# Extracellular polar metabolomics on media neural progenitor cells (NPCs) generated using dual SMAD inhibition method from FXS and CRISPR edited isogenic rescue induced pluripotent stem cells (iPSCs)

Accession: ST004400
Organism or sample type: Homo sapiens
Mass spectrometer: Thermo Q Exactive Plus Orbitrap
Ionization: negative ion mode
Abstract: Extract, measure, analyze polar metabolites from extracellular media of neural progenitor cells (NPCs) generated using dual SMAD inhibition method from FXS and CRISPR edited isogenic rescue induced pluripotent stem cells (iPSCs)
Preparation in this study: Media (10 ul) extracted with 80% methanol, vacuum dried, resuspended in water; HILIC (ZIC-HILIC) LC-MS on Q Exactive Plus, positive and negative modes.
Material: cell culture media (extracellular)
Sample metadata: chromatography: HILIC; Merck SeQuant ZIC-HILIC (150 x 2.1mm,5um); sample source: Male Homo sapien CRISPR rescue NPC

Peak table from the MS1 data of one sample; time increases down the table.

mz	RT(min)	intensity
149.054	2.49	7.9e4
338.856	2.49	7.6e4
279.092	2.49	6.8e4
265.084	2.49	6.8e4
107.060	2.49	6.6e4
326.795	2.49	8.9e4
166.887	2.51	5.5e5
334.862	2.51	1.3e5
92.927	2.51	1.2e5
118.945	2.51	1.1e5
153.041	2.51	1.0e5
94.924	2.51	9.3e4
324.798	2.51	8.9e4
118.893	2.51	8.7e4
127.039	2.51	8.6e4
412.839	2.51	8.0e4
192.077	2.51	6.6e4
97.028	2.54	3.9e5
336.859	2.54	1.4e5
165.893	2.54	1.2e5
196.010	2.54	1.1e5
78.958	2.54	9.1e4
149.082	2.54	7.1e4
233.104	2.56	5.9e4
104.024	2.58	9.6e4
79.029	2.58	7.9e4
130.929	2.58	6.7e4
164.034	2.58	6.2e4
149.993	2.58	6.0e4
134.006	2.61	2.9e5
151.039	2.61	1.2e5
171.011	2.61	1.0e5
199.006	2.61	9.2e4
80.915	2.61	8.3e4
78.917	2.63	7.9e4
74.990	2.65	1.3e5
143.070	2.65	7.4e4
170.081	2.65	7.1e4
138.055	2.65	6.4e4
157.013	2.65	6.3e4
194.939	2.68	1.7e5
156.943	2.68	1.6e5
140.950	2.68	9.9e4
94.982	2.68	7.0e4
313.931	2.68	5.6e4
165.978	2.68	5.6e4
371.060	2.68	4.2e5
94.003	2.70	2.4e5
155.946	2.70	2.4e5
147.030	2.70	1.5e5
115.014	2.70	1.5e5
94.040	2.70	1.5e5
104.024	2.70	1.4e5
180.077	2.70	1.3e5
149.035	2.70	1.3e5
100.998	2.70	1.2e5
141.066	2.70	1.1e5
217.073	2.70	1.1e5
95.060	2.70	1.1e5
189.041	2.70	1.1e5
144.019	2.70	1.0e5
106.036	2.70	9.6e4
84.019	2.70	9.4e4
187.098	2.70	9.2e4
106.043	2.70	8.8e4
186.041	2.70	7.6e4
195.067	2.70	7.5e4
220.083	2.70	7.4e4
122.054	2.70	7.3e4
141.029	2.70	6.9e4
139.014	2.70	6.6e4
204.052	2.70	6.5e4
214.109	2.70	6.4e4
206.068	2.70	6.2e4
111.044	2.70	5.9e4
221.067	2.70	5.8e4
181.991	2.73	1.8e5
199.073	2.73	1.5e5
98.035	2.73	1.4e5
272.883	2.73	1.2e5
158.054	2.73	1.2e5
100.003	2.73	1.1e5
117.045	2.73	9.9e4
187.073	2.73	9.9e4
218.104	2.73	8.9e4
135.038	2.73	8.9e4
162.959	2.73	8.2e4
219.088	2.73	7.7e4
153.066	2.73	7.2e4
164.065	2.73	6.9e4
109.003	2.75	5.9e5
205.072	2.75	1.5e5
115.050	2.75	1.3e5
108.032	2.75	1.1e5
79.029	2.75	1.1e5
96.044	2.75	1.1e5
121.059	2.75	1.0e5
132.039	2.75	9.5e4
154.061	2.75	9.3e4
218.068	2.75	9.3e4
